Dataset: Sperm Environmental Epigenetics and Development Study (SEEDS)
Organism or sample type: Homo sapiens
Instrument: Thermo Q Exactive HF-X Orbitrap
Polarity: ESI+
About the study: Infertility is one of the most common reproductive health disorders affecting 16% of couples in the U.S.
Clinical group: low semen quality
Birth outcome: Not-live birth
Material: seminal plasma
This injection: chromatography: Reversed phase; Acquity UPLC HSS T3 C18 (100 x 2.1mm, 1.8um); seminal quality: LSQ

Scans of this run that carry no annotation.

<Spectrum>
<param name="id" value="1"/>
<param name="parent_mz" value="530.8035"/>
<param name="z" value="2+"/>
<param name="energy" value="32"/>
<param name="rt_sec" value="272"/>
<MZ>84.0807 86.0963 105.0660 110.0714 129.1023 141.1019 156.0770 183.1128 201.1234 216.0979 229.1186 267.1107 344.1497 455.2598 492.9443 525.2808 530.8044 532.8024 589.3392 624.8658 682.3737 682.8722</MZ>
<height>0.25 0.38 0.14 0.95 0.47 0.09 0.44 0.08 1.00 0.09 0.15 0.08 0.07 0.08 0.10 0.14 0.64 0.11 0.09 0.13 0.40 0.12</height>
</Spectrum>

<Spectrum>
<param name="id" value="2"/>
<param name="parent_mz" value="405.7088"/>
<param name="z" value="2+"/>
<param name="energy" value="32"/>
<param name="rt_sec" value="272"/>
<MZ>84.0808 86.0964 87.0553 95.0604 110.0715 129.1022 132.1019 136.0870 164.0819 212.0947 229.1190 292.1402 309.1612 309.6541 318.1664 318.6600 327.1714 361.2043 375.1995 383.7134 384.2148 521.2836</MZ>
<height>0.25 0.59 0.26 0.20 0.20 0.31 0.10 0.65 0.36 0.10 0.10 0.26 0.09 0.17 0.13 0.16 0.25 0.12 0.20 1.00 0.34 0.10</height>
</Spectrum>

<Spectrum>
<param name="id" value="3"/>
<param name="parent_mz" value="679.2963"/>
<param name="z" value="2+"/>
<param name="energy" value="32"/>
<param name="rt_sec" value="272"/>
<MZ>101.0710 102.0553 106.0501 124.0396 129.1026 141.0661 159.0767 187.0721 324.0810 430.1630 528.7535 529.2335 550.2629 586.2654 586.7637 644.2598 670.2991 670.7891 679.2973 772.3474 900.3920 1171.5140</MZ>
<height>0.02 0.03 0.02 0.02 0.04 0.07 0.08 0.04 0.02 0.03 0.07 0.08 0.02 0.08 0.04 0.03 0.04 0.03 1.00 0.02 0.02 0.02</height>
</Spectrum>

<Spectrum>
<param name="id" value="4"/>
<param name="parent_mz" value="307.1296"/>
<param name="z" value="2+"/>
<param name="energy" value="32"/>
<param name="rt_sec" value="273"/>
<MZ>84.0447 86.0966 87.0555 115.0504 132.1019 210.0660 218.5797 227.5882 232.5784 241.0986 241.5940 255.1022 260.6075 261.1053 266.6087 274.6038 283.6095 289.6120 395.1546 481.2016 482.1609 499.2095</MZ>
<height>0.37 1.00 0.62 0.64 0.56 0.37 0.69 0.18 0.68 0.18 0.63 0.17 0.47 0.17 0.17 0.18 0.44 0.38 0.19 0.18 0.21 0.19</height>
</Spectrum>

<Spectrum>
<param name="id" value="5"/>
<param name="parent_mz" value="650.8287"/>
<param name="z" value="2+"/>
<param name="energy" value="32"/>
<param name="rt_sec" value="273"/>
<MZ>110.0715 126.0554 129.1022 145.0613 157.0973 185.0921 193.0816 201.1223 214.0831 240.1345 274.0916 434.1873 598.3051 618.3260 618.6626 633.1937 641.8203 650.8288 754.3746 825.4412 867.4730 868.4739</MZ>
<height>0.16 0.09 0.22 0.06 0.08 0.08 0.06 0.05 0.05 0.05 0.05 0.29 0.06 0.08 0.06 0.10 0.08 1.00 0.05 0.09 0.24 0.07</height>
</Spectrum>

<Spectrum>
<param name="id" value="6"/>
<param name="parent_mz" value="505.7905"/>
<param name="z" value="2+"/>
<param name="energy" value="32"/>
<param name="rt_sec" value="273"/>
<MZ>70.0653 84.0444 84.0808 86.0963 87.0550 110.0720 116.0708 129.1023 197.1049 214.1241 222.1237 240.1364 386.2281 391.7171 434.2661 442.2775 448.2598 496.7817 497.2794 505.7909 570.3575 771.4492</MZ>
<height>0.06 0.04 0.15 0.03 0.02 0.07 0.08 0.35 0.02 0.02 0.02 0.04 0.05 0.03 0.04 0.09 0.04 0.02 0.03 1.00 0.02 0.05</height>
</Spectrum>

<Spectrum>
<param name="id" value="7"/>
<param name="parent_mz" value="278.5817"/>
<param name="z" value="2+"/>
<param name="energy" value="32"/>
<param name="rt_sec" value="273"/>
<MZ>69.0702 72.0809 84.0444 86.0967 110.0717 116.0708 120.0812 132.0656 146.0967 149.0240 190.5615 212.5560 225.0692 234.0762 234.5778 239.0684 243.1091 247.5827 248.0742 256.0733 256.5864 278.5826</MZ>
<height>0.07 0.27 0.45 0.15 0.11 0.07 0.09 0.25 0.48 0.08 0.06 0.07 0.25 1.00 0.21 0.14 0.07 0.09 0.19 0.07 0.29 0.12</height>
</Spectrum>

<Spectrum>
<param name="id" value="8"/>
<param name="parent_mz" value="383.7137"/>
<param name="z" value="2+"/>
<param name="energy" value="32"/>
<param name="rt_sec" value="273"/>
<MZ>84.0808 86.0965 87.0554 95.0604 110.0716 129.1023 132.1019 136.0869 162.0779 164.0818 229.1176 252.0728 292.1406 309.6540 318.1659 318.6599 327.1717 361.2026 375.2001 383.7137 393.1887 521.2844</MZ>
<height>0.15 0.37 0.16 0.11 0.16 0.23 0.06 0.41 0.07 0.23 0.06 1.00 0.19 0.14 0.11 0.11 0.19 0.09 0.15 0.85 0.06 0.10</height>
</Spectrum>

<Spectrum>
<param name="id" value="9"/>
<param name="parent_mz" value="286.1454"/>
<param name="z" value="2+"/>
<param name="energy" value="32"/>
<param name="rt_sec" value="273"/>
<MZ>60.0445 69.0702 84.0446 86.0966 87.0553 101.0709 102.0545 115.0505 129.0672 132.1025 184.0710 197.1287 198.0901 201.0987 240.0984 243.1345 246.1163 255.1207 283.1055 312.1306 313.1164 423.1640</MZ>
<height>0.09 0.17 1.00 1.00 0.18 0.12 0.11 0.27 0.14 0.17 0.13 0.27 0.10 0.13 0.09 0.11 0.43 0.24 0.13 0.17 0.18 0.11</height>
</Spectrum>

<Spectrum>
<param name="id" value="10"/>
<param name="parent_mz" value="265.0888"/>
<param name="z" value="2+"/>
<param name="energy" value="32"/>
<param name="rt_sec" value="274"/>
<MZ>84.0446 86.0964 98.9756 101.0719 132.1021 144.9819 158.9975 162.0271 170.0330 170.9983 185.5443 189.0094 213.0605 218.5691 241.0701 241.5716 242.0215 283.0342 284.0314 312.0280 340.0702 398.0729</MZ>
<height>0.40 1.00 0.13 0.14 0.54 0.20 0.13 0.32 0.16 0.19 0.90 0.13 0.19 0.13 0.26 0.14 0.14 0.18 0.14 0.13 0.13 0.24</height>
</Spectrum>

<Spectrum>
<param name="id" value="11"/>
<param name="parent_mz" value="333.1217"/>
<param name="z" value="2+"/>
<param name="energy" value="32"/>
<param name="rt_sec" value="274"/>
<MZ>72.0810 73.0841 84.0445 86.0966 110.0716 129.1018 141.1026 142.1049 156.0761 169.0968 186.1240 187.1273 188.1290 214.1180 215.1216 216.1240 251.5625 299.1511 299.5881 308.5969 309.0967 434.2167</MZ>
<height>0.71 0.15 0.35 1.00 0.29 0.14 0.22 0.11 0.42 0.13 0.80 0.82 0.64 0.25 0.32 0.43 0.15 0.13 0.15 0.27 0.12 0.18</height>
</Spectrum>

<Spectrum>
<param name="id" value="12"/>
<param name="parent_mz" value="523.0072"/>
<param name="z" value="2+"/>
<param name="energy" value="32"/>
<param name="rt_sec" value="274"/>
<MZ>84.0445 84.0808 86.0964 101.0713 110.0715 129.1024 132.0769 136.0751 156.0766 166.0607 182.0816 187.1420 243.1090 273.1187 284.1027 301.1290 507.9245 508.2497 511.9067 512.2365 551.2847 767.3599</MZ>
<height>0.21 0.13 0.17 0.09 0.99 0.14 0.08 0.24 0.09 0.07 0.07 0.06 0.09 1.00 0.07 0.17 0.12 0.07 0.11 0.09 0.07 0.07</height>
</Spectrum>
